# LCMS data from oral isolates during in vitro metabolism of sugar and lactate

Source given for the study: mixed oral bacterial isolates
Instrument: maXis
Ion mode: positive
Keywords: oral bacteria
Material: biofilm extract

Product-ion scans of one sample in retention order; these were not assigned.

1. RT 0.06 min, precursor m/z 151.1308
large: 135.104 / 151.132
medium: 136.107 / 134.095 / 120.078 / 118.064
small: 106.064 / 88.015 / 122.096 / 136.037 / 116.944 / 122.017 / 137.109

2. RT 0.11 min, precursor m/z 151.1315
large: 135.104 / 134.096
medium: 136.105 / 151.129 / 120.081 / 132.003
small: 114.018 / 94.064

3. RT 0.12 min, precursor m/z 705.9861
large: 644.010 / 645.002 / 705.981
medium: 322.074 / 353.051 / 366.032 / 394.833 / 622.020 / 543.004 / 354.942 / 518.019 / 493.467 / 567.069 / 618.333 / 665.943 / 538.870 / 657.792 / 480.909 / 337.206 / 535.968 / 544.029 / 582.011 / 689.981 / 573.962 / 523.783 / 646.007 / 664.162 / 602.026 / 602.999 / 625.983 / 645.037
small: 504.005 / 644.552

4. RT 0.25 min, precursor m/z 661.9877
large: 659.985
medium: 640.991 / 602.016 / 540.030 / 661.981 / 652.016 / 296.954 / 408.900 / 651.025 / 632.998 / 353.968 / 622.024 / 208.966 / 360.157 / 426.807 / 369.903 / 492.897 / 574.792 / 248.912 / 289.941 / 243.867 / 289.999 / 475.156 / 424.922 / 463.768 / 658.026 / 492.137 / 646.509 / 657.980 / 368.916
small: 523.955 / 603.982 / 459.189 / 624.012

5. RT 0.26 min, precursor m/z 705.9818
large: 644.007 / 622.030 / 645.018
medium: 601.353 / 540.018 / 705.976 / 463.035 / 641.998 / 623.021 / 673.839 / 519.998 / 477.987 / 208.943 / 639.967 / 401.816 / 601.568 / 617.917 / 619.947 / 520.304 / 602.006 / 402.941 / 520.844 / 269.971 / 502.005 / 502.879 / 572.780 / 624.007 / 601.758 / 603.033 / 621.926 / 351.956 / 336.950 / 596.862 / 703.987 / 583.037 / 646.023

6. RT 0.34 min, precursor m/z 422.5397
large: 377.015 / 386.021 / 415.973 / 177.009 / 131.003 / 241.978 / 379.980 / 309.950 / 173.080 / 279.981 / 234.047 / 291.944 / 269.932 / 382.066
medium: 230.979 / 376.160 / 397.039 / 152.011 / 311.220 / 325.239 / 351.963 / 125.020 / 378.004 / 101.021 / 221.042 / 336.179 / 355.962 / 397.959 / 125.986 / 189.045 / 194.003 / 391.987 / 192.020 / 285.025 / 371.961 / 385.266

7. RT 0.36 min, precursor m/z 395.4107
large: 257.102 / 395.407 / 140.145
medium: 152.057 / 159.027 / 303.009 / 174.048 / 258.101 / 338.999 / 269.089 / 322.949 / 194.000 / 305.030 / 370.037 / 261.952 / 326.996 / 269.017 / 266.923 / 221.986 / 259.096 / 279.122 / 326.396 / 98.096 / 137.043 / 267.050 / 308.950 / 327.165 / 169.167 / 174.988 / 258.958 / 317.015 / 349.009 / 393.301 / 192.959 / 225.968 / 210.971

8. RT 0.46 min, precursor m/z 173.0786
large: 173.078
medium: 104.028 / 125.984 / 155.080 / 98.979 / 106.024 / 150.016 / 119.898 / 109.077 / 130.064 / 148.976 / 95.047 / 104.050 / 106.992 / 110.974 / 113.098 / 118.066 / 142.999 / 127.092 / 152.046 / 132.002 / 171.057 / 128.049 / 138.961 / 133.013 / 140.138 / 98.059 / 150.986 / 112.072 / 156.181 / 127.051 / 157.090 / 115.957 / 155.893 / 125.067

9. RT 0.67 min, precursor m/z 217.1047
large: 217.105
medium: 199.066 / 153.127 / 211.002 / 98.987 / 112.025 / 149.069 / 131.001 / 128.988 / 181.094 / 179.045 / 102.088 / 187.080 / 177.009 / 148.074 / 175.005 / 176.977 / 207.058 / 100.989 / 194.011
small: 156.983 / 200.064 / 131.039 / 201.068 / 129.991 / 174.984 / 125.984

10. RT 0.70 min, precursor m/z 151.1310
large: 135.103 / 134.097 / 151.131 / 136.107
medium: 120.080 / 132.002 / 133.079 / 148.113 / 92.058 / 138.024 / 107.073 / 115.055 / 109.087 / 95.084 / 119.078 / 131.006 / 134.927 / 103.056 / 121.097
small: 122.096

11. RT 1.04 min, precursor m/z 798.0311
large: 175.087 / 157.076
medium: 158.058 / 118.062 / 644.005 / 622.034 / 705.965 / 131.064 / 543.462 / 176.092 / 131.001 / 649.604 / 119.065 / 178.077 / 623.033 / 517.819 / 594.943 / 277.949 / 601.441 / 584.475 / 750.017 / 657.958 / 486.954 / 709.882 / 467.362 / 480.581 / 494.573 / 540.007 / 116.074 / 386.889 / 706.228 / 711.479 / 195.024 / 547.939 / 331.949 / 477.980

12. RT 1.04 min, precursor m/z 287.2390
large: 285.132
medium: 193.997 / 103.054 / 110.069 / 272.101 / 212.120 / 257.264 / 131.007 / 166.061 / 130.064 / 177.168 / 101.948 / 137.137 / 268.122 / 154.079 / 257.142 / 130.005 / 228.139 / 93.071 / 158.906 / 162.920 / 285.300 / 156.951 / 180.081 / 208.093 / 241.031 / 135.080 / 239.135 / 243.031 / 244.943 / 111.067 / 258.152 / 186.166 / 195.088 / 185.093 / 269.223

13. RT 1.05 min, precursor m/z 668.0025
large: 622.030
medium: 540.007 / 181.099 / 475.993 / 489.069 / 622.214 / 623.032 / 274.925 / 578.605 / 470.111 / 225.989 / 347.093 / 457.996 / 452.818 / 533.069 / 517.565 / 619.791 / 515.914 / 424.003 / 238.978 / 432.897 / 626.047 / 300.962 / 131.005 / 541.016 / 568.117 / 455.979 / 456.536 / 506.984 / 477.988 / 620.304 / 466.975 / 567.472 / 371.969 / 412.966 / 659.977

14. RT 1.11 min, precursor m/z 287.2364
large: 285.136
medium: 285.276 / 121.082 / 257.136 / 243.078 / 121.063 / 212.001 / 130.066 / 131.000 / 226.174 / 198.934 / 244.915 / 271.038 / 107.082 / 241.050 / 262.945 / 287.236 / 193.996 / 285.216 / 123.010 / 135.082 / 180.069 / 128.895 / 154.935 / 161.969 / 195.085 / 213.967 / 277.120 / 270.236 / 159.095 / 265.896 / 145.084 / 259.211 / 187.164 / 183.027 / 200.983

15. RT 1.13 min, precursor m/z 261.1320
large: 261.132
medium: 148.986 / 171.120 / 213.996 / 227.067 / 120.081 / 182.011 / 195.071 / 223.108 / 228.975 / 100.989 / 191.026 / 209.030 / 259.202 / 168.898 / 175.983 / 243.069 / 140.011 / 195.953 / 242.948 / 223.051

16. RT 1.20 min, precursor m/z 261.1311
large: 261.129
medium: 131.003 / 198.962 / 230.055 / 253.089 / 222.870 / 228.969 / 212.134 / 154.938 / 123.076 / 146.008 / 220.937 / 168.971 / 237.911 / 238.938 / 201.124 / 234.946 / 174.994 / 259.163 / 180.938 / 196.090 / 257.248
small: 213.089 / 162.933

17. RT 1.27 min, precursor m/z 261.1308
large: 261.129
medium: 259.112 / 168.079 / 171.113 / 220.937 / 233.083 / 113.104 / 142.103 / 239.073 / 171.959 / 100.991 / 136.085 / 240.982 / 239.039 / 146.907 / 152.036 / 219.110 / 244.921 / 216.115
small: 141.101 / 205.095 / 258.987 / 198.138

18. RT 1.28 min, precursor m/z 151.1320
large: 135.104 / 134.094 / 151.130
medium: 136.105 / 132.005 / 120.080 / 122.098 / 125.065 / 123.087 / 94.068 / 136.011 / 106.059 / 133.084 / 122.079 / 148.110 / 146.093
small: 145.024

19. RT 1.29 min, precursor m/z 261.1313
large: 261.130
medium: 259.116 / 222.089 / 125.986 / 224.937 / 112.040 / 244.993 / 152.962 / 146.060 / 244.921 / 194.932 / 227.130 / 191.904 / 193.003 / 207.078 / 177.006 / 181.086 / 233.128 / 211.132 / 219.110 / 233.089 / 183.108 / 215.078 / 220.931
small: 222.935 / 174.989

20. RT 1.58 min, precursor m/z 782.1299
large: 144.079 / 161.105 / 622.026
medium: 145.083 / 623.038 / 638.362 / 162.107 / 297.043 / 268.887 / 447.401 / 327.875 / 596.857 / 474.180 / 548.914 / 459.884 / 303.350 / 502.906 / 540.992 / 666.939 / 624.027 / 295.012 / 191.954 / 512.926 / 289.084 / 758.952 / 117.071 / 722.964 / 146.088 / 384.876 / 505.064 / 562.014 / 570.852 / 407.870 / 740.928 / 422.042 / 724.860

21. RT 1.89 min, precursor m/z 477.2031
large: 283.105 / 299.090
medium: 317.099 / 284.106 / 281.081 / 271.093 / 477.203 / 289.107 / 170.995 / 280.097 / 219.106 / 235.072 / 254.091 / 175.060 / 454.549
small: 212.024 / 378.147 / 453.018 / 450.378 / 445.539 / 179.115 / 182.011 / 318.105 / 416.107 / 177.014 / 221.118 / 253.089 / 297.105 / 300.096

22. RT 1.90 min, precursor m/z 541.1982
large: 283.106 / 299.071
medium: 345.074 / 284.106 / 363.087 / 335.089 / 317.079 / 364.087 / 346.080 / 336.095 / 300.071 / 346.160 / 347.078
small: 319.088 / 301.068 / 347.167

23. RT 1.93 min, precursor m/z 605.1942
large: 280.097 / 299.072 / 317.080 / 345.073 / 335.091 / 363.079
medium: 346.084 / 336.088 / 261.123 / 559.182 / 560.188 / 411.100 / 318.088 / 453.280 / 535.019 / 342.044 / 406.067 / 378.666 / 410.656 / 346.119 / 281.096 / 377.024 / 212.053 / 410.156 / 572.156 / 411.152 / 413.280 / 197.127 / 391.120 / 515.191 / 149.013 / 155.079 / 378.038 / 461.057 / 234.136 / 392.034

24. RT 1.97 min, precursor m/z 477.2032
large: 283.104
medium: 284.108 / 281.080 / 299.088 / 280.096 / 253.084 / 317.099 / 271.097
small: 235.074 / 300.094 / 282.089 / 289.105

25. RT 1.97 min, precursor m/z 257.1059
large: 234.111 / 219.111 / 197.129 / 107.047
medium: 216.100 / 155.083 / 237.123 / 169.135 / 231.155 / 151.123 / 243.120 / 235.068 / 236.109 / 227.100 / 185.082 / 235.111 / 188.108 / 197.908 / 136.006 / 136.074 / 178.170 / 196.070 / 154.072 / 142.013 / 177.003 / 203.025 / 234.264 / 153.063 / 195.914 / 225.110 / 122.056 / 187.055 / 243.075 / 134.059 / 246.116 / 204.082

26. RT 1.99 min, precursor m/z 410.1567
large: 280.095
medium: 136.078 / 247.060 / 261.119 / 299.070 / 374.121 / 330.091 / 244.003 / 325.052 / 277.180 / 137.069 / 174.999 / 227.076 / 317.081 / 107.050 / 222.045 / 389.155 / 125.080 / 343.115 / 348.123 / 300.076 / 266.110 / 283.689 / 155.079 / 155.992 / 191.015 / 254.094 / 126.077 / 318.084 / 170.129 / 323.221 / 359.236 / 331.094 / 197.131 / 343.236 / 371.113

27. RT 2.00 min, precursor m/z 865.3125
large: 363.089 / 605.187 / 345.075 / 606.193 / 559.179 / 364.090
medium: 299.069 / 346.080 / 317.082 / 335.088 / 607.204 / 318.085 / 319.081 / 561.181 / 331.054 / 345.197 / 435.119 / 377.033 / 331.220 / 317.039 / 335.056 / 398.054 / 471.177 / 344.055 / 601.167 / 608.212 / 347.075 / 597.684 / 365.094 / 602.022 / 610.189 / 604.182 / 817.456 / 315.044 / 603.161 / 300.075

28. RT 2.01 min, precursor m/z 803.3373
large: 280.097 / 283.103 / 345.072 / 410.155 / 363.083 / 299.073 / 605.196 / 317.078 / 346.078
medium: 410.653 / 284.107 / 606.198 / 540.209 / 559.179 / 351.010 / 364.092 / 541.192 / 335.087 / 540.712 / 560.194 / 542.200 / 281.099 / 318.097 / 282.096 / 335.051 / 607.186 / 175.013 / 336.095 / 256.945 / 384.060 / 300.074 / 136.074 / 622.030 / 347.075 / 349.074 / 410.203

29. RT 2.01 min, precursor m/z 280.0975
large: 280.096 / 261.120
medium: 154.072 / 175.013 / 193.028 / 107.048 / 138.019 / 186.044 / 212.065 / 67.041 / 183.046 / 196.023 / 217.035 / 98.065 / 271.071 / 147.068 / 262.122 / 126.028 / 219.109 / 255.031 / 155.080 / 200.904 / 229.054 / 258.110 / 164.053 / 136.006 / 235.074 / 176.012 / 199.035 / 249.110 / 165.033 / 196.913 / 236.137 / 196.084 / 216.115 / 272.062

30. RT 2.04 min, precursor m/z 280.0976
large: 280.095
medium: 261.119 / 251.080 / 163.003 / 175.004 / 137.032 / 136.074 / 268.055 / 146.057 / 185.122 / 154.013 / 153.036 / 108.094 / 237.910 / 239.893 / 181.067 / 193.053 / 142.013 / 262.129 / 107.050 / 136.004 / 145.041 / 259.952 / 243.100 / 137.076 / 217.135 / 183.011 / 191.015 / 163.040 / 271.094 / 135.117 / 154.069 / 187.028 / 241.010 / 155.081 / 234.133

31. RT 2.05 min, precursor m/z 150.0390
large: 135.104 / 134.097
medium: 136.107 / 132.003 / 136.162 / 128.018 / 116.976 / 124.991 / 120.079 / 121.100 / 130.966 / 141.087 / 110.010 / 110.975 / 106.059
small: 136.971

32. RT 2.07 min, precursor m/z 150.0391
large: 135.104 / 134.095
medium: 122.840 / 105.068 / 120.081 / 133.004 / 104.012 / 143.004 / 116.929 / 136.113 / 148.038 / 109.015

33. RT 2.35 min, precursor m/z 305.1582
large: 305.156
medium: 285.225 / 216.871 / 141.063 / 269.965 / 199.061 / 287.233 / 91.995 / 239.868 / 246.119 / 218.856 / 163.042 / 131.003 / 273.110 / 199.193 / 188.941 / 217.082 / 258.059 / 178.981 / 213.010 / 259.234 / 265.909
small: 263.138 / 283.036 / 194.000 / 177.051 / 227.133

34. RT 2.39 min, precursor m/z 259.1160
large: 259.114
medium: 241.084 / 179.965 / 188.077 / 126.962 / 103.074 / 194.968 / 218.065 / 107.051 / 136.076 / 147.042 / 169.994 / 181.102 / 181.155 / 214.037 / 233.037 / 236.955 / 256.307
small: 168.071 / 256.195 / 215.116

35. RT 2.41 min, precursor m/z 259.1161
large: 259.114
medium: 160.010 / 191.023 / 219.113 / 211.089 / 223.078 / 180.051 / 237.951 / 257.069 / 124.989 / 225.056 / 219.001 / 149.127 / 172.941 / 111.060 / 122.992 / 174.155 / 188.066 / 257.267 / 239.012 / 124.048 / 206.923 / 235.071
small: 212.976

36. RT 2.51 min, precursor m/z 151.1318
large: 135.103
medium: 134.099 / 136.104 / 151.131 / 132.002 / 91.054 / 93.065 / 120.083 / 122.021 / 111.006 / 98.999 / 122.063 / 71.002 / 131.000 / 105.033 / 110.972 / 124.074 / 136.892
small: 136.971

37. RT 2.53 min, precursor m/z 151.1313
large: 135.102
medium: 136.109 / 134.098 / 151.129 / 107.084 / 120.080 / 115.051 / 119.060 / 122.100 / 117.056 / 105.039 / 132.000 / 122.054 / 133.006 / 109.081 / 132.082 / 108.082 / 137.123 / 134.943 / 130.016
small: 135.869 / 149.176

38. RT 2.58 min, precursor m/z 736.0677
large: 644.011
medium: 646.005 / 645.018 / 380.360 / 641.009 / 616.093 / 679.995 / 115.037 / 377.012 / 284.920 / 488.844 / 540.506 / 651.970 / 359.244 / 433.232 / 191.957 / 650.766 / 623.033 / 547.963 / 559.370 / 622.037 / 602.020 / 412.938 / 472.928 / 618.011 / 547.190 / 354.930 / 515.937 / 480.860 / 505.301 / 558.039 / 555.325 / 648.529
small: 648.296 / 655.007 / 646.771

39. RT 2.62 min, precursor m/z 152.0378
large: 150.127 / 135.106 / 136.106
medium: 132.002 / 134.097 / 123.079 / 112.032 / 120.078 / 118.070 / 134.943 / 120.101 / 125.069 / 104.007 / 136.074 / 122.094 / 109.079 / 130.052 / 115.958 / 110.008
small: 106.067 / 119.900

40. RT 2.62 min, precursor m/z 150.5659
large: 135.103
medium: 134.097 / 132.003 / 136.110 / 115.051 / 119.032 / 120.081 / 125.060 / 95.059 / 139.120 / 76.004 / 118.064 / 106.045 / 104.050 / 112.038 / 119.071 / 121.045 / 135.070
small: 110.006
